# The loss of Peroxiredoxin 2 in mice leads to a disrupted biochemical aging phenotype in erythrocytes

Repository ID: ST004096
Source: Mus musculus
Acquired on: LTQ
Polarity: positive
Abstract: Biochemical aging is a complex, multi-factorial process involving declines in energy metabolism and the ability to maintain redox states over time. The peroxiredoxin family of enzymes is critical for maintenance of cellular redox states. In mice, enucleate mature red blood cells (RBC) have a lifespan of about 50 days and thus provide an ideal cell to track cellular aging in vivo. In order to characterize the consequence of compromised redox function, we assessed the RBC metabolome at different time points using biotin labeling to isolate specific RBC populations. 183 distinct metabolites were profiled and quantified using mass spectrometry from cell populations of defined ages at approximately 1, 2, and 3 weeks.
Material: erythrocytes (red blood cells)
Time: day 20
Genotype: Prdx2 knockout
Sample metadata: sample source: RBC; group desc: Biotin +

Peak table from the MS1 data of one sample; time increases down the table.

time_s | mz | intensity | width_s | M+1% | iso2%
273 | 528.9 | 9.8e3 | 3 | - | -
274 | 413.3 | 1.5e4 | 12 | - | -
274 | 541.4 | 1.4e4 | 2 | 26 | -
274 | 538.1 | 1.2e4 | 4 | - | -
274 | 539.8 | 1.2e4 | 4 | - | -
274 | 544.2 | 1.1e4 | 3 | - | -
274 | 368.2 | 9.5e3 | 4 | - | -
274 | 364.2 | 9.3e3 | 5 | - | -
274 | 566.4 | 9.1e3 | 2 | 51 | -
274 | 233.1 | 4.3e4 | 5 | - | -
274 | 344.0 | 2.1e4 | 2 | - | -
274 | 551.1 | 1.6e4 | 2 | - | -
274 | 526.2 | 9.0e3 | 6 | - | -
275 | 208.1 | 5.2e4 | 8 | - | -
275 | 295.1 | 2.4e4 | 9 | - | -
275 | 434.4 | 1.3e4 | 3 | - | -
275 | 624.8 | 1.1e4 | 3 | - | -
275 | 618.5 | 1.1e4 | 2 | - | -
275 | 549.1 | 1.1e4 | 1 | - | -
275 | 563.3 | 1.0e4 | 3 | - | -
275 | 267.2 | 2.9e4 | 3 | - | -
275 | 562.0 | 2.0e4 | 2 | - | -
275 | 294.1 | 1.4e4 | 17 | - | -
275 | 433.3 | 1.4e4 | 5 | - | -
275 | 537.9 | 9.9e3 | 5 | - | -
275 | 504.6 | 9.8e3 | 3 | - | -
275 | 631.1 | 9.6e3 | 4 | - | -
275 | 386.3 | 4.1e4 | 3 | - | -
275 | 327.1 | 1.7e4 | 5 | - | -
275 | 532.0 | 1.5e4 | 2 | 50 | -
275 | 372.2 | 1.3e4 | 5 | - | -
275 | 888.9 | 1.1e4 | 2 | - | -
275 | 367.3 | 1.1e4 | 5 | - | -
276 | 390.1 | 5.4e4 | 3 | - | -
276 | 389.1 | 4.8e4 | 2 | - | -
276 | 388.2 | 3.1e4 | 3 | - | -
276 | 572.9 | 2.0e4 | 2 | - | -
276 | 353.3 | 1.5e4 | 6 | - | -
276 | 305.4 | 1.4e4 | 2 | - | -
276 | 250.2 | 1.3e4 | 4 | - | -
276 | 585.4 | 1.3e4 | 3 | 47 | -
276 | 536.4 | 1.1e4 | 3 | - | -
276 | 381.5 | 1.1e4 | 2 | - | -
276 | 494.3 | 1.0e4 | 2 | - | -
276 | 374.2 | 1.0e4 | 4 | - | -
276 | 601.0 | 9.8e3 | 2 | - | -
276 | 584.1 | 2.4e4 | 2 | - | -
276 | 285.2 | 2.0e4 | 4 | - | -
276 | 575.2 | 1.8e4 | 2 | 26 | -
276 | 393.2 | 1.5e4 | 5 | - | -
276 | 306.1 | 1.3e4 | 5 | - | -
276 | 371.3 | 1.0e4 | 9 | - | -
277 | 284.1 | 2.9e4 | 3 | - | -
277 | 571.1 | 1.2e4 | 4 | - | -
277 | 410.9 | 3.6e4 | 5 | - | -
277 | 312.2 | 2.1e4 | 4 | - | -
277 | 591.8 | 1.6e4 | 1 | - | -
277 | 453.3 | 1.3e4 | 5 | - | -
277 | 336.2 | 6.2e4 | 2 | - | -
277 | 315.1 | 5.6e4 | 2 | - | -
277 | 333.0 | 4.8e4 | 2 | 33 | -
277 | 337.2 | 3.7e4 | 3 | - | -
277 | 313.2 | 3.3e4 | 3 | - | -
277 | 601.5 | 9.6e3 | 3 | - | -
278 | 269.2 | 4.6e4 | 3 | - | -
278 | 220.0 | 4.0e4 | 5 | - | -
278 | 409.1 | 2.3e4 | 5 | - | -
278 | 606.0 | 1.8e4 | 2 | - | -
278 | 416.3 | 1.6e4 | 6 | - | -
278 | 607.2 | 1.4e4 | 2 | - | -
278 | 429.0 | 1.2e4 | 3 | - | -
278 | 402.4 | 1.2e4 | 5 | - | -
278 | 442.5 | 1.1e4 | 2 | - | -
278 | 602.3 | 9.8e3 | 2 | - | -
278 | 604.2 | 8.9e3 | 6 | - | -
278 | 261.1 | 2.7e4 | 8 | - | -
278 | 617.1 | 1.9e4 | 5 | - | -
278 | 322.2 | 1.5e4 | 5 | - | -
278 | 612.8 | 1.1e4 | 3 | - | -
279 | 628.1 | 2.7e4 | 2 | - | -
279 | 629.3 | 1.9e4 | 2 | - | -
279 | 311.3 | 1.5e4 | 5 | - | -
279 | 346.3 | 1.2e4 | 4 | - | -
279 | 626.3 | 1.1e4 | 2 | - | -
279 | 523.1 | 9.5e3 | 3 | - | -
280 | 638.9 | 1.5e4 | 2 | - | -
280 | 646.1 | 1.7e4 | 2 | - | -
280 | 649.8 | 1.6e4 | 2 | - | -
280 | 351.0 | 1.2e4 | 6 | - | -
280 | 533.9 | 1.2e4 | 3 | - | -
280 | 635.8 | 9.7e3 | 3 | - | -
280 | 524.9 | 9.0e3 | 2 | - | -
280 | 296.1 | 1.7e4 | 6 | - | -
280 | 651.3 | 1.5e4 | 2 | - | -
280 | 388.1 | 1.1e4 | 2 | - | -
280 | 538.1 | 9.2e3 | 3 | - | -
280 | 648.1 | 8.9e3 | 3 | - | -
281 | 241.1 | 5.2e4 | 3 | - | -
281 | 411.1 | 4.7e4 | 8 | - | -
281 | 282.0 | 3.4e4 | 2 | - | -
281 | 661.0 | 3.0e4 | 1 | - | -
281 | 534.3 | 1.8e4 | 2 | - | -
281 | 318.1 | 1.6e4 | 3 | - | -
281 | 532.4 | 1.4e4 | 2 | - | -
281 | 656.7 | 1.2e4 | 3 | 63 | -
281 | 339.6 | 9.5e3 | 3 | - | -
281 | 245.1 | 4.5e4 | 3 | - | -
281 | 240.0 | 3.7e4 | 3 | - | -
281 | 672.2 | 2.6e4 | 1 | 40 | -
281 | 542.4 | 2.5e4 | 2 | 25 | 16
281 | 413.0 | 1.7e4 | 7 | - | -
281 | 408.4 | 1.4e4 | 8 | - | -
281 | 659.1 | 1.3e4 | 4 | - | -
281 | 382.0 | 1.2e4 | 2 | - | -
281 | 339.1 | 1.0e4 | 4 | - | -
282 | 683.0 | 5.5e4 | 1 | 36 | -
282 | 550.1 | 5.4e4 | 2 | 43 | 28
282 | 541.4 | 2.7e4 | 2 | - | -
282 | 316.2 | 1.8e4 | 3 | - | -
282 | 547.6 | 1.8e4 | 2 | - | -
282 | 694.1 | 3.0e4 | 2 | - | -
282 | 242.1 | 2.4e4 | 7 | - | -
282 | 678.9 | 1.9e4 | 3 | - | -
282 | 546.6 | 1.2e4 | 3 | - | -
282 | 404.2 | 1.1e4 | 2 | - | -
282 | 400.3 | 9.9e3 | 8 | - | -
282 | 436.2 | 9.6e3 | 3 | 36 | -
283 | 558.9 | 4.7e4 | 3 | - | -
283 | 569.6 | 2.7e4 | 2 | - | -
283 | 706.3 | 2.4e4 | 2 | - | -
283 | 700.8 | 1.7e4 | 2 | - | -
283 | 555.7 | 1.4e4 | 2 | - | -
283 | 558.2 | 1.3e4 | 3 | - | -
283 | 689.6 | 1.1e4 | 2 | - | -
283 | 677.0 | 9.8e3 | 3 | 63 | -
283 | 578.8 | 3.0e4 | 3 | - | -
283 | 565.6 | 2.3e4 | 3 | - | -
283 | 707.7 | 2.1e4 | 3 | - | -
283 | 577.6 | 4.8e4 | 2 | 58 | -
283 | 716.5 | 3.9e4 | 2 | - | -
283 | 718.7 | 2.7e4 | 2 | - | -
283 | 563.0 | 1.8e4 | 2 | 58 | -
283 | 423.1 | 1.3e4 | 3 | - | -
283 | 671.5 | 1.2e4 | 3 | - | -
283 | 342.2 | 1.2e4 | 10 | - | -
283 | 345.5 | 1.1e4 | 3 | - | -
283 | 666.6 | 9.8e3 | 3 | - | -
284 | 445.3 | 6.0e4 | 4 | - | -
284 | 586.3 | 5.8e4 | 3 | - | -
284 | 548.2 | 4.6e4 | 3 | - | -
284 | 582.1 | 2.4e4 | 2 | 52 | -
284 | 571.7 | 2.3e4 | 3 | - | -
284 | 729.4 | 2.1e4 | 2 | 47 | -
284 | 156.3 | 1.1e4 | 8 | - | -
284 | 332.5 | 1.1e4 | 6 | - | -
284 | 435.0 | 9.7e3 | 5 | - | -
284 | 738.1 | 5.3e4 | 2 | - | -
284 | 580.5 | 3.8e4 | 2 | - | -
284 | 590.7 | 3.4e4 | 2 | - | -
284 | 723.0 | 2.1e4 | 3 | - | -
284 | 579.7 | 1.8e4 | 3 | - | -
284 | 584.0 | 1.6e4 | 3 | - | -
284 | 321.2 | 1.1e4 | 7 | - | -
285 | 129.1 | 6.2e4 | 82 | - | -
285 | 749.3 | 4.9e4 | 2 | - | -
285 | 599.6 | 4.4e4 | 2 | 55 | -
285 | 315.1 | 4.2e4 | 4 | - | -
285 | 751.5 | 3.1e4 | 2 | - | -
285 | 592.7 | 3.0e4 | 2 | - | -
285 | 591.6 | 2.5e4 | 2 | - | -
285 | 490.3 | 2.0e4 | 4 | - | -
285 | 608.3 | 6.2e4 | 2 | 50 | -
285 | 273.1 | 5.1e4 | 3 | - | -
285 | 177.0 | 4.8e4 | 74 | - | -
285 | 762.1 | 4.7e4 | 2 | - | -
285 | 610.2 | 3.4e4 | 2 | - | -
285 | 116.2 | 2.3e4 | 48 | - | -
285 | 312.7 | 2.2e4 | 2 | - | -
285 | 601.6 | 2.1e4 | 2 | - | -
285 | 295.5 | 2.0e4 | 3 | - | -
285 | 598.0 | 1.9e4 | 3 | - | -
285 | 467.0 | 1.6e4 | 3 | - | -
285 | 453.3 | 1.4e4 | 12 | - | -
285 | 514.1 | 1.3e4 | 2 | - | -
285 | 505.0 | 1.1e4 | 2 | - | -
285 | 386.1 | 8.8e3 | 5 | - | -
285 | 606.9 | 5.0e4 | 2 | - | -
285 | 520.3 | 4.7e4 | 2 | 33 | -
285 | 771.1 | 4.3e4 | 2 | - | -
285 | 411.9 | 4.1e4 | 3 | - | -
285 | 766.7 | 3.0e4 | 1 | - | -
285 | 784.2 | 1.7e4 | 3 | - | -
285 | 238.1 | 1.4e4 | 8 | - | -
285 | 765.1 | 1.2e4 | 4 | - | -
285 | 388.4 | 1.1e4 | 2 | - | -
285 | 756.8 | 1.1e4 | 2 | - | -
285 | 351.3 | 1.0e4 | 2 | - | -
286 | 527.6 | 6.1e4 | 2 | - | -
286 | 632.4 | 6.1e4 | 2 | - | -
286 | 804.8 | 5.8e4 | 2 | - | -
